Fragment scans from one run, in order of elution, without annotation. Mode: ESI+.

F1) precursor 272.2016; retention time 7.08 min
-----
105.034=0.05
145.061=0.03
159.074=0.15
160.075=0.05
168.079=0.12
170.060=0.05
172.076=0.07
175.058=0.13
184.077=0.29
185.084=0.16
186.085=0.09
187.090=0.05
198.102=0.05
212.103=0.03
256.107=0.04
258.110=0.03
270.188=0.36
272.201=1.00
-----

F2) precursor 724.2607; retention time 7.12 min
-----
241.194=0.02
279.120=0.04
326.184=0.02
333.037=0.03
349.054=0.05
359.043=0.05
361.052=0.03
381.066=0.03
399.074=0.09
400.074=0.03
401.077=0.06
403.116=0.03
415.103=0.03
417.100=0.02
422.981=0.03
431.095=0.02
433.115=0.05
451.121=0.02
549.218=0.04
597.999=0.03
605.269=0.02
607.090=0.02
611.130=0.02
614.130=0.02
627.174=0.03
628.179=0.04
667.200=0.17
668.199=0.06
669.192=0.03
670.194=0.03
683.233=1.00
684.230=0.24
685.229=0.52
686.233=0.08
697.516=0.02
701.255=0.02
-----

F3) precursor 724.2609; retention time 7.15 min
-----
169.047=0.04
212.205=0.03
244.989=0.04
261.160=0.04
281.098=0.03
294.167=0.03
304.989=0.03
307.141=0.03
313.012=0.03
335.026=0.04
349.068=0.06
351.129=0.04
359.054=0.11
372.059=0.04
377.046=0.04
381.067=0.04
399.080=0.08
415.107=0.11
417.114=0.05
433.124=0.07
438.284=0.04
520.143=0.04
549.214=0.06
624.312=0.03
627.172=0.04
629.166=0.04
667.203=0.07
668.196=0.07
683.237=1.00
684.250=0.26
685.230=0.55
686.234=0.15
687.224=0.04
699.908=0.06
705.517=0.04
722.344=0.04
-----

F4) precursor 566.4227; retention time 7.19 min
-----
159.101=0.02
160.078=0.02
162.060=0.03
183.090=0.03
185.082=0.02
198.093=0.06
254.142=0.03
270.188=0.02
281.291=0.03
282.275=0.07
285.088=0.02
286.182=1.00
287.185=0.22
288.193=0.10
298.216=0.03
300.244=0.03
310.316=0.05
314.215=0.05
321.127=0.02
564.593=0.03
566.415=0.03
-----

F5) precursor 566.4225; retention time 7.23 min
-----
90.972=0.02
172.077=0.03
174.056=0.02
185.085=0.02
193.083=0.03
200.107=0.03
207.202=0.02
226.121=0.03
282.274=0.02
286.181=1.00
287.184=0.18
288.194=0.18
289.190=0.04
304.321=0.03
314.207=0.09
327.185=0.02
331.221=0.02
335.411=0.04
360.312=0.03
377.252=0.02
382.108=0.02
393.291=0.02
396.216=0.02
398.109=0.03
456.810=0.03
548.413=0.03
563.350=0.02
566.417=0.03
-----

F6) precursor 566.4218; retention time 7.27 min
-----
110.063=0.03
160.077=0.03
161.136=0.04
172.068=0.06
203.093=0.03
246.186=0.04
248.130=0.03
255.157=0.03
257.126=0.04
269.171=0.04
286.178=1.00
287.181=0.15
287.880=0.04
288.196=0.36
289.198=0.02
312.198=0.03
314.211=0.05
336.192=0.05
356.221=0.03
369.357=0.05
377.276=0.04
396.278=0.03
441.356=0.03
443.193=0.03
546.398=0.03
547.411=0.03
550.428=0.03
563.357=0.06
564.378=0.03
564.544=0.04
566.428=0.06
-----

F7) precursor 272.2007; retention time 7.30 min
-----
130.062=0.03
133.052=0.08
146.060=0.07
159.069=0.35
160.071=0.04
168.082=0.05
171.065=0.05
172.080=0.08
174.061=0.05
175.064=0.11
176.066=0.03
183.068=0.07
184.075=0.25
185.087=0.17
186.072=0.04
198.093=0.04
200.071=0.05
214.094=0.04
256.106=0.03
257.096=0.06
270.187=0.34
272.198=1.00
-----

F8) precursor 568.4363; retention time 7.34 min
-----
83.084=0.04
147.118=0.04
158.967=0.04
159.072=0.11
160.078=0.03
162.060=0.02
175.058=0.03
183.101=0.04
188.077=0.03
226.947=0.04
269.162=0.04
274.174=0.03
279.199=0.02
281.162=0.03
286.184=0.64
287.182=0.18
288.195=1.00
289.196=0.10
314.213=0.06
315.216=0.06
316.177=0.04
322.167=0.03
428.004=0.03
526.384=0.02
528.287=0.03
549.579=0.04
565.405=0.03
566.391=0.05
-----

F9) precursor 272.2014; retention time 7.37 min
-----
144.080=0.08
145.046=0.05
146.061=0.05
158.061=0.09
159.069=0.40
160.070=0.06
162.052=0.06
168.079=0.10
170.068=0.05
172.079=0.17
173.082=0.05
174.056=0.09
175.065=0.12
183.076=0.04
184.077=0.40
185.076=0.10
186.085=0.07
190.128=0.07
198.092=0.08
199.090=0.06
200.108=0.04
214.112=0.06
270.184=0.49
272.199=1.00
-----

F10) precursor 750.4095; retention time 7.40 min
-----
175.142=0.02
227.196=0.02
255.046=0.02
260.167=0.03
288.195=0.03
333.080=0.02
387.204=0.02
447.148=0.03
489.145=0.03
583.435=0.03
631.413=0.03
632.427=0.03
653.315=0.05
655.316=0.03
693.337=0.08
694.217=0.02
694.347=0.03
695.385=0.02
699.484=0.02
709.377=1.00
710.387=0.31
711.384=0.39
712.383=0.09
-----

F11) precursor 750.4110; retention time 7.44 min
-----
173.132=0.03
272.192=0.02
277.008=0.02
385.229=0.02
441.299=0.02
448.145=0.02
485.796=0.03
488.178=0.04
521.224=0.02
534.308=0.02
575.334=0.02
616.325=0.02
631.423=0.03
653.289=0.04
656.307=0.03
693.335=0.10
694.342=0.06
695.346=0.08
709.379=1.00
710.381=0.30
711.381=0.42
712.384=0.09
713.366=0.04
748.440=0.02
-----

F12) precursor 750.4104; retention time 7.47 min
-----
158.960=0.02
172.103=0.02
232.132=0.03
249.168=0.02
257.150=0.02
265.205=0.03
331.154=0.03
345.161=0.02
352.063=0.02
356.189=0.03
365.183=0.02
387.199=0.03
401.183=0.02
403.215=0.03
421.203=0.02
441.281=0.02
448.204=0.02
449.135=0.03
454.229=0.02
471.147=0.02
488.417=0.03
537.279=0.04
618.437=0.03
631.425=0.09
653.322=0.04
654.314=0.06
655.334=0.02
684.284=0.02
693.355=0.09
694.368=0.06
695.336=0.08
709.389=1.00
710.386=0.37
711.385=0.39
712.373=0.10
748.470=0.02
-----

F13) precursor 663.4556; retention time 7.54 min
-----
147.118=0.03
172.102=0.05
260.192=0.04
307.113=0.04
327.085=0.12
328.073=0.06
363.161=0.05
383.139=0.34
384.142=0.16
439.199=0.61
439.655=0.02
440.199=0.14
495.266=1.00
495.538=0.05
496.265=0.27
497.263=0.06
504.704=0.04
512.466=0.05
537.422=0.04
551.321=0.87
551.874=0.03
552.321=0.19
553.339=0.15
584.853=0.04
607.386=0.28
608.384=0.14
661.531=0.05
-----

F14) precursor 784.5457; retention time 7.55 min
-----
122.097=1.00
123.097=0.10
315.202=0.03
439.199=0.03
440.220=0.03
495.250=0.04
552.337=0.03
607.375=0.10
619.367=0.03
663.439=0.02
781.173=0.03
-----

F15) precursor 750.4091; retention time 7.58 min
-----
86.096=0.04
88.113=0.04
169.021=0.04
227.204=0.02
228.204=0.03
253.074=0.04
301.225=0.03
351.066=0.03
387.205=0.03
401.190=0.05
441.301=0.03
442.279=0.03
443.299=0.03
450.129=0.03
487.176=0.03
492.178=0.04
505.188=0.07
521.220=0.02
551.339=0.03
557.236=0.03
607.398=0.03
653.316=0.03
685.418=0.04
686.435=0.04
686.576=0.03
693.352=0.08
695.338=0.02
709.375=1.00
710.376=0.23
711.379=0.32
712.376=0.09
-----

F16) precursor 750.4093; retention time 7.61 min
-----
136.113=0.04
158.099=0.04
199.088=0.05
210.138=0.06
210.887=0.07
227.195=0.06
251.080=0.06
276.159=0.04
329.192=0.04
331.138=0.04
333.078=0.05
388.225=0.04
402.199=0.04
403.248=0.04
407.187=0.05
416.786=0.04
518.178=0.05
623.224=0.05
631.446=0.05
685.426=0.07
693.345=0.16
694.353=0.10
695.356=0.04
696.348=0.04
697.324=0.05
707.375=0.04
709.374=1.00
710.366=0.54
711.071=0.04
711.377=0.29
712.385=0.11
713.389=0.05
728.397=0.04
-----

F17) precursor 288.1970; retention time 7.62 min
-----
146.054=0.10
147.070=0.07
158.059=0.09
159.070=0.23
162.051=0.08
172.073=0.05
175.060=0.65
176.069=0.10
177.061=0.09
184.076=0.07
186.055=0.43
187.089=0.11
188.069=0.15
189.073=0.06
198.096=0.06
202.085=0.05
212.092=0.09
242.172=0.06
286.055=0.08
286.182=1.00
-----

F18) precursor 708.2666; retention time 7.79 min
-----
255.119=0.03
265.100=0.03
279.122=0.03
299.024=0.12
301.027=0.03
315.058=0.07
319.044=0.03
333.060=0.13
334.067=0.08
343.047=0.04
361.792=0.02
377.039=0.03
383.090=0.12
385.087=0.05
399.100=0.03
407.333=0.02
415.109=0.05
416.115=0.03
433.123=0.15
434.127=0.03
461.069=0.05
533.207=0.03
595.139=0.06
605.239=0.03
635.196=0.05
651.210=0.20
652.217=0.03
653.201=0.05
654.205=0.04
667.239=1.00
668.241=0.34
669.233=0.46
670.237=0.12
671.217=0.04
685.245=0.04
687.244=0.05
-----

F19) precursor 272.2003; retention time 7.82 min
-----
130.070=0.07
143.080=0.05
146.069=0.05
159.069=0.28
160.068=0.13
160.915=0.05
172.076=0.32
174.053=0.04
175.067=0.05
184.077=0.48
185.087=0.15
186.102=0.05
188.071=0.09
198.093=0.11
214.132=0.04
240.234=0.05
256.168=0.05
270.186=0.56
272.201=1.00
-----

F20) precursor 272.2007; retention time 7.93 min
-----
71.079=0.05
145.059=0.04
146.061=0.05
159.067=0.20
160.074=0.07
161.080=0.05
169.081=0.06
172.075=0.13
173.083=0.06
175.061=0.06
176.072=0.04
184.074=0.28
185.084=0.36
186.094=0.08
198.080=0.04
212.111=0.02
270.186=0.40
272.204=1.00
-----

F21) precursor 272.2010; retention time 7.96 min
-----
146.069=0.06
147.065=0.06
159.072=0.29
160.072=0.09
167.082=0.06
168.080=0.05
172.078=0.15
173.092=0.11
174.086=0.07
175.066=0.22
176.073=0.04
183.060=0.06
184.074=0.20
185.082=0.35
186.071=0.04
189.120=0.04
198.095=0.24
212.096=0.07
270.187=0.43
272.202=1.00
-----

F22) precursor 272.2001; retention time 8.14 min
-----
130.064=0.05
147.080=0.04
158.070=0.05
159.069=0.30
168.076=0.05
170.061=0.04
172.075=0.13
173.083=0.03
175.063=0.06
176.073=0.10
179.080=0.04
183.068=0.03
184.076=0.19
185.082=0.16
186.090=0.08
187.048=0.05
188.069=0.05
199.100=0.04
203.050=0.03
230.119=0.04
256.129=0.05
260.925=0.03
270.186=0.15
272.204=1.00
-----

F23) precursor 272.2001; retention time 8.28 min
-----
141.105=0.08
146.057=0.10
158.061=0.05
159.065=0.51
160.070=0.06
168.080=0.23
172.078=0.19
173.083=0.11
175.063=0.16
176.055=0.05
184.075=0.44
185.084=0.14
186.082=0.13
188.095=0.05
189.953=0.07
229.133=0.09
256.118=0.08
270.185=0.38
272.203=1.00
-----

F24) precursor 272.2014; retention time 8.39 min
-----
146.064=0.08
147.066=0.06
159.067=0.30
160.067=0.13
161.062=0.09
168.078=0.24
172.074=0.45
173.080=0.07
174.055=0.13
175.060=0.11
184.073=0.47
185.079=0.65
186.069=0.04
188.072=0.06
201.090=0.09
215.082=0.11
270.187=0.59
272.197=1.00
-----

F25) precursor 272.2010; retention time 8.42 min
-----
130.069=0.05
147.063=0.08
159.067=0.46
172.073=0.34
174.130=0.07
184.077=0.30
185.083=0.22
186.083=0.14
187.100=0.04
188.062=0.06
189.073=0.06
200.070=0.06
229.130=0.06
270.184=0.56
272.197=1.00
-----

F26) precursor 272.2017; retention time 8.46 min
-----
145.053=0.05
147.062=0.05
159.068=0.43
160.069=0.04
168.078=0.04
172.077=0.15
174.047=0.06
175.061=0.04
176.071=0.06
183.061=0.06
184.075=0.25
185.085=0.12
186.076=0.04
187.098=0.04
188.137=0.05
189.074=0.06
198.083=0.07
200.088=0.05
201.127=0.06
270.183=0.27
272.200=1.00
-----

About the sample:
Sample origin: Pseudomonas aeruginosa
Acquired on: microTOF LC
Genotype: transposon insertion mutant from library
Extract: ethyl acetate/methanol
Strain: PA14
Project: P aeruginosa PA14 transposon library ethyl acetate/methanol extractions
